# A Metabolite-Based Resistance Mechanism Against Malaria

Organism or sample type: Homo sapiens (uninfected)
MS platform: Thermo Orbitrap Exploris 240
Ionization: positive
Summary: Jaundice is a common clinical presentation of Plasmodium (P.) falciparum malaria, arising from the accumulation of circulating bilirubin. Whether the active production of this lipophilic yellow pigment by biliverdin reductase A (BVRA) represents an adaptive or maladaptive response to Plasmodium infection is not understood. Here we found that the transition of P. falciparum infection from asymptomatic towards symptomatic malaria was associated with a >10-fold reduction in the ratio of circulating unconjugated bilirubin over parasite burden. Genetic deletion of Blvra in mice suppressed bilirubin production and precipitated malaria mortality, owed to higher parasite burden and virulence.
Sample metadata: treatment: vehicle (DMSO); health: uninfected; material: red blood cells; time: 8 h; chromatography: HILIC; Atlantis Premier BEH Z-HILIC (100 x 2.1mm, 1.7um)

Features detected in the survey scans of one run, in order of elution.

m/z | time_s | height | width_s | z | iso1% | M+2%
333.043 | 582 | 1.2e5 | 13 | - | - | -
352.164 | 582 | 1.0e5 | 7 | - | - | -
539.117 | 583 | 3.3e5 | 11 | - | - | -
481.195 | 583 | 2.3e5 | 8 | - | - | -
264.106 | 583 | 1.3e5 | 11 | - | - | -
538.118 | 583 | 1.3e5 | 11 | - | - | -
221.095 | 583 | 1.3e5 | 8 | - | - | -
99.091 | 584 | 4.4e5 | 8 | - | - | -
79.479 | 584 | 4.2e5 | 7 | - | - | -
258.109 | 584 | 4.0e5 | 9 | - | - | -
119.302 | 584 | 2.3e5 | 9 | - | - | -
522.262 | 584 | 2.0e5 | 9 | - | - | -
99.090 | 584 | 1.8e5 | 11 | - | - | -
873.307 | 584 | 1.7e5 | 9 | - | - | -
152.037 | 584 | 1.7e5 | 10 | - | - | -
759.339 | 584 | 1.3e5 | 12 | - | - | -
86.096 | 584 | 1.1e5 | 349 | - | - | -
768.213 | 585 | 6.6e5 | 7 | 1 | 39 | -
734.278 | 585 | 6.4e5 | 10 | 2 | 56 | -
745.772 | 585 | 5.1e5 | 11 | 2 | 108 | -
864.821 | 585 | 4.6e5 | 10 | 1 | 70 | -
265.102 | 585 | 4.1e5 | 12 | - | - | -
531.119 | 585 | 3.2e5 | 9 | - | - | -
242.098 | 585 | 2.3e5 | 8 | - | - | -
856.332 | 585 | 2.1e5 | 10 | 2 | 84 | -
753.759 | 585 | 2.0e5 | 9 | - | - | -
866.321 | 585 | 1.6e5 | 9 | - | - | -
60.027 | 585 | 1.2e5 | 10 | - | - | -
312.195 | 585 | 5.3e5 | 14 | - | - | -
292.017 | 585 | 1.8e5 | 12 | - | - | -
615.728 | 585 | 1.5e5 | 10 | - | - | -
186.981 | 586 | 2.2e5 | 12 | - | - | -
261.131 | 586 | 1.2e5 | 5 | - | - | -
616.176 | 586 | 1.1e5 | 16 | - | - | -
759.266 | 587 | 4.6e5 | 5 | - | - | -
537.142 | 587 | 2.4e5 | 4 | - | - | -
167.154 | 587 | 1.8e5 | 355 | - | - | -
280.187 | 587 | 1.7e5 | 12 | - | - | -
552.098 | 587 | 1.5e5 | 5 | - | - | -
360.004 | 587 | 6.9e4 | 4 | - | - | -
299.043 | 588 | 2.7e5 | 6 | - | - | -
88.075 | 588 | 2.6e5 | 9 | - | - | -
83.060 | 588 | 1.9e5 | 17 | - | - | -
76.039 | 588 | 1.8e5 | 5 | - | - | -
298.154 | 588 | 1.2e5 | 4 | - | - | -
230.079 | 588 | 9.0e4 | 6 | - | - | -
162.076 | 588 | 7.5e4 | 172 | - | - | -
114.091 | 589 | 1.7e5 | 22 | - | - | -
129.102 | 590 | 2.2e5 | 47 | - | - | -
184.181 | 591 | 2.6e5 | 7 | - | - | -
83.060 | 591 | 1.7e5 | 5 | - | - | -
368.219 | 591 | 8.8e4 | 10 | 1 | 22 | -
212.139 | 592 | 4.7e5 | 4 | - | - | -
154.134 | 592 | 2.1e5 | 7 | - | - | -
182.165 | 592 | 1.9e5 | 11 | - | - | -
143.154 | 592 | 1.2e5 | 118 | - | - | -
118.086 | 593 | 4.6e5 | 13 | - | - | -
113.107 | 593 | 4.6e5 | 37 | - | - | -
72.081 | 593 | 2.6e5 | 7 | - | - | -
198.131 | 593 | 8.7e4 | 13 | - | - | -
115.123 | 594 | 4.3e5 | 27 | 1 | 8 | -
198.117 | 594 | 1.1e5 | 6 | - | - | -
210.196 | 594 | 1.0e5 | 123 | - | - | -
117.138 | 594 | 9.2e4 | 121 | - | - | -
173.078 | 594 | 5.9e4 | 61 | - | - | -
76.039 | 595 | 3.2e5 | 8 | - | - | -
203.223 | 595 | 2.7e5 | 20 | 1 | 10 | -
184.181 | 595 | 2.6e5 | 193 | - | - | -
417.222 | 595 | 1.6e5 | 6 | 1 | 18 | -
198.128 | 595 | 1.4e5 | 14 | - | - | -
217.104 | 595 | 9.2e4 | 50 | - | - | -
144.138 | 595 | 7.2e4 | 158 | - | - | -
194.117 | 596 | 4.7e5 | 30 | - | - | -
102.127 | 596 | 2.5e5 | 346 | - | - | -
83.060 | 596 | 1.8e5 | 8 | - | - | -
256.175 | 596 | 1.5e5 | 177 | - | - | -
257.172 | 596 | 7.0e4 | 8 | - | - | -
72.081 | 597 | 2.7e5 | 5 | - | - | -
395.240 | 597 | 6.6e4 | 11 | - | - | -
70.065 | 597 | 6.6e4 | 121 | - | - | -
95.060 | 597 | 6.0e4 | 10 | - | - | -
154.134 | 598 | 3.7e5 | 6 | 1 | 9 | -
359.091 | 598 | 1.3e5 | 11 | - | - | -
126.055 | 598 | 9.4e4 | 262 | - | - | -
472.239 | 598 | 8.4e4 | 9 | - | - | -
527.141 | 598 | 6.2e4 | 9 | - | - | -
264.086 | 598 | 6.1e4 | 11 | - | - | -
147.072 | 598 | 1.4e5 | 7 | - | - | -
198.119 | 599 | 1.1e5 | 14 | - | - | -
116.107 | 599 | 1.0e5 | 261 | - | - | -
270.192 | 599 | 9.8e4 | 10 | - | - | -
293.084 | 599 | 7.4e4 | 8 | - | - | -
109.076 | 599 | 6.0e4 | 13 | - | - | -
191.040 | 600 | 5.7e5 | 12 | 1 | 6 | -
245.993 | 600 | 2.0e5 | 11 | - | - | -
252.144 | 600 | 1.7e5 | 10 | 1 | 15 | -
385.175 | 600 | 1.2e5 | 8 | 1 | 17 | -
331.092 | 600 | 1.1e5 | 8 | - | - | -
262.128 | 600 | 7.5e4 | 6 | - | - | -
233.078 | 600 | 6.9e4 | 20 | - | - | -
